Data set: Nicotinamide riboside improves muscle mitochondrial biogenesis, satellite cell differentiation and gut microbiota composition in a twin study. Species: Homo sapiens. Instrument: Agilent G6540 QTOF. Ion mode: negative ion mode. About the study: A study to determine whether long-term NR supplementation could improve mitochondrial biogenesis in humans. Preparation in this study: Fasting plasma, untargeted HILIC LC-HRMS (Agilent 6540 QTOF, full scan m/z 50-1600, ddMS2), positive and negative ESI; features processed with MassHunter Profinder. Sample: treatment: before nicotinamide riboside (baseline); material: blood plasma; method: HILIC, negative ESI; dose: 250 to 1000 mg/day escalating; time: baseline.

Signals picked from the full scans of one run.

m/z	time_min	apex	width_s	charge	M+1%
801.006	11.28	1.1e3	52	-	-
330.992	11.28	1.1e3	6	-	-
845.010	11.28	1.0e3	10	-	-
745.000	11.28	9.9e2	8	-	-
727.010	11.28	9.0e2	7	-	-
310.994	11.29	1.2e3	23	-	-
552.991	11.29	1.2e3	10	-	-
416.994	11.29	1.1e3	18	-	-
767.009	11.29	8.6e2	7	-	-
789.004	11.30	1.1e3	70	-	-
378.999	11.30	1.1e3	5	-	-
693.006	11.30	1.1e3	9	-	-
362.988	11.30	9.2e2	4	-	-
839.009	11.30	8.9e2	20	-	-
1007.011	11.30	8.2e2	4	-	-
696.999	11.31	1.2e3	34	-	-
414.997	11.31	1.2e3	34	-	-
775.004	11.31	1.2e3	39	-	-
588.998	11.31	1.2e3	45	-	-
655.002	11.31	1.1e3	19	-	-
364.993	11.31	1.1e3	7	-	-
336.990	11.31	1.0e3	6	-	-
574.999	11.32	1.3e3	46	-	-
540.995	11.32	1.3e3	46	-	-
524.997	11.32	1.2e3	30	-	-
346.996	11.32	1.1e3	15	-	-
781.003	11.32	1.1e3	26	-	-
668.993	11.32	9.6e2	4	-	-
828.998	11.32	8.6e2	9	-	-
953.011	11.32	8.4e2	11	-	-
502.995	11.33	1.3e3	12	-	-
691.003	11.33	1.3e3	41	-	-
773.002	11.33	1.2e3	23	-	-
316.989	11.33	1.2e3	7	-	-
759.003	11.33	1.2e3	90	-	-
727.002	11.33	1.1e3	40	-	-
119.036	11.33	9.8e2	48	-	-
823.005	11.33	9.5e2	68	-	-
869.006	11.33	9.3e2	26	-	-
224.997	11.33	9.0e2	12	-	-
627.000	11.34	1.2e3	26	-	-
402.990	11.34	1.2e3	6	-	-
508.998	11.34	1.1e3	12	-	-
424.998	11.34	9.8e2	4	-	-
784.997	11.34	8.8e2	15	-	-
625.001	11.35	1.3e3	39	-	-
386.991	11.35	1.2e3	4	-	-
737.002	11.35	1.0e3	23	-	-
771.008	11.35	1.0e3	4	-	-
615.006	11.35	9.8e2	5	-	-
903.011	11.35	8.5e2	13	-	-
612.996	11.36	1.3e3	32	-	-
516.997	11.36	1.2e3	47	-	-
176.998	11.36	9.4e2	17	-	-
614.997	11.37	1.2e3	8	-	-
695.002	11.37	1.1e3	35	-	-
286.989	11.37	1.0e3	11	-	-
684.998	11.37	1.0e3	15	1	60
816.998	11.37	9.4e2	10	-	-
113.989	11.37	9.3e2	11	-	-
558.999	11.38	1.3e3	39	-	-
851.007	11.38	1.2e3	26	-	-
648.995	11.38	1.2e3	6	-	-
809.005	11.38	1.1e3	47	-	-
346.992	11.39	1.3e3	7	-	-
496.996	11.39	1.1e3	7	-	-
272.996	11.39	1.0e3	10	-	-
278.989	11.39	1.0e3	18	-	-
352.997	11.39	9.4e2	6	-	-
320.992	11.39	9.2e2	4	-	-
192.991	11.39	8.4e2	46	-	-
458.994	11.40	1.3e3	12	-	-
394.990	11.40	1.2e3	4	-	-
725.007	11.40	9.6e2	5	-	-
815.003	11.40	9.4e2	32	-	-
866.994	11.40	8.3e2	6	-	-
380.994	11.41	1.3e3	17	-	-
250.994	11.41	1.2e3	31	-	-
456.998	11.41	1.1e3	9	-	-
388.998	11.41	1.1e3	3	-	-
247.001	11.41	1.0e3	7	-	-
370.992	11.41	1.0e3	8	-	-
556.995	11.41	9.6e2	6	-	-
873.005	11.41	8.2e2	34	-	-
480.996	11.42	1.3e3	64	-	-
634.999	11.42	1.3e3	58	-	-
330.998	11.42	1.2e3	12	-	-
707.003	11.42	1.1e3	37	-	-
410.990	11.42	9.8e2	6	-	-
537.005	11.42	9.8e2	4	-	-
238.996	11.42	9.0e2	33	-	-
925.008	11.42	8.9e2	46	-	-
366.995	11.43	1.2e3	21	-	-
539.000	11.43	1.1e3	4	-	-
658.996	11.43	1.1e3	5	-	-
755.004	11.43	1.1e3	59	-	-
678.999	11.43	1.0e3	9	-	-
402.997	11.44	1.3e3	7	-	-
316.995	11.44	1.1e3	10	-	-
862.997	11.44	8.5e2	10	-	-
502.997	11.45	1.3e3	32	-	-
298.995	11.45	1.2e3	24	-	-
671.000	11.45	9.8e2	28	-	-
384.993	11.46	1.3e3	23	-	-
454.993	11.46	1.0e3	6	-	-
304.998	11.46	9.4e2	10	-	-
648.999	11.47	1.3e3	36	-	-
476.997	11.47	1.1e3	26	-	-
668.999	11.47	1.1e3	13	-	-
334.990	11.47	1.1e3	5	-	-
364.992	11.47	1.0e3	6	-	-
596.999	11.48	1.3e3	68	-	-
412.996	11.48	1.2e3	51	-	-
665.003	11.48	1.1e3	26	-	-
592.998	11.48	1.1e3	40	-	-
700.998	11.48	1.0e3	47	-	-
911.007	11.48	9.3e2	18	-	-
388.995	11.49	1.3e3	38	-	-
506.996	11.49	1.3e3	26	-	-
576.998	11.49	1.2e3	42	-	-
471.000	11.49	1.2e3	7	-	-
827.005	11.49	9.8e2	36	-	-
352.997	11.49	9.7e2	5	-	-
773.008	11.49	9.2e2	7	-	-
338.997	11.50	1.3e3	24	-	-
538.995	11.50	1.2e3	17	-	-
622.999	11.50	1.2e3	29	-	-
729.004	11.50	1.1e3	42	-	-
741.005	11.50	1.1e3	28	-	-
797.003	11.50	1.1e3	28	-	-
360.997	11.50	9.7e2	9	-	-
284.996	11.50	9.4e2	24	-	-
859.014	11.50	8.7e2	4	-	-
738.998	11.50	8.4e2	6	-	-
240.991	11.51	9.8e2	16	-	-
223.001	11.51	8.8e2	15	-	-
378.993	11.52	1.2e3	6	-	-
442.998	11.52	1.2e3	9	-	-
302.992	11.52	1.2e3	12	-	-
510.999	11.52	1.1e3	53	-	-
292.988	11.52	1.1e3	24	-	-
486.992	11.52	1.0e3	3	-	-
769.004	11.52	9.9e2	47	-	-
823.013	11.52	9.4e2	8	-	-
462.994	11.53	1.2e3	12	-	-
644.999	11.53	1.2e3	37	-	-
256.988	11.53	1.2e3	7	-	-
437.002	11.53	1.1e3	6	-	-
274.994	11.53	1.0e3	5	-	-
719.002	11.53	9.9e2	31	-	-
845.004	11.53	9.5e2	17	-	-
304.993	11.53	9.0e2	7	-	-
941.005	11.53	8.4e2	27	-	-
423.003	11.54	1.3e3	4	-	-
620.999	11.54	1.2e3	22	-	-
683.000	11.54	1.1e3	13	-	-
771.007	11.54	1.0e3	12	-	-
444.992	11.55	1.3e3	23	-	-
312.993	11.55	1.1e3	33	-	-
643.003	11.55	1.1e3	12	-	-
753.007	11.55	1.0e3	22	-	-
855.006	11.55	9.2e2	38	-	-
983.006	11.55	8.1e2	10	-	-
492.997	11.56	1.3e3	23	-	-
557.002	11.56	1.2e3	10	-	-
405.001	11.56	1.2e3	7	-	-
721.003	11.56	1.2e3	35	-	-
386.993	11.56	1.2e3	21	-	-
677.003	11.56	1.1e3	31	-	-
113.989	11.56	1.0e3	28	-	-
863.008	11.56	1.0e3	10	-	-
330.998	11.56	8.6e2	3	-	-
306.997	11.57	1.2e3	31	-	-
302.990	11.57	1.2e3	13	-	-
655.002	11.57	1.1e3	12	-	-
745.007	11.57	1.1e3	24	-	-
835.006	11.57	1.1e3	14	-	-
891.008	11.57	9.7e2	20	-	-
837.003	11.57	9.3e2	24	-	-
1033.993	11.57	9.1e2	51	-	-
929.007	11.57	8.8e2	26	-	-
460.996	11.58	1.1e3	57	-	-
510.996	11.58	1.0e3	8	-	-
825.007	11.58	1.0e3	59	-	-
689.011	11.58	9.8e2	4	-	-
352.986	11.58	9.2e2	6	-	-
782.997	11.58	8.1e2	10	-	-
398.992	11.59	1.1e3	12	-	-
519.002	11.59	9.7e2	6	-	-
236.982	11.59	8.9e2	12	-	-
556.994	11.59	8.8e2	6	-	-
971.014	11.59	8.4e2	24	-	-
328.997	11.59	8.1e2	11	-	-
709.002	11.60	1.3e3	66	-	-
362.994	11.60	1.1e3	10	-	-
739.003	11.60	1.1e3	51	-	-
352.991	11.60	1.0e3	7	-	-
767.003	11.60	9.8e2	20	-	-
989.005	11.60	9.1e2	18	-	-
773.000	11.60	8.9e2	4	-	-
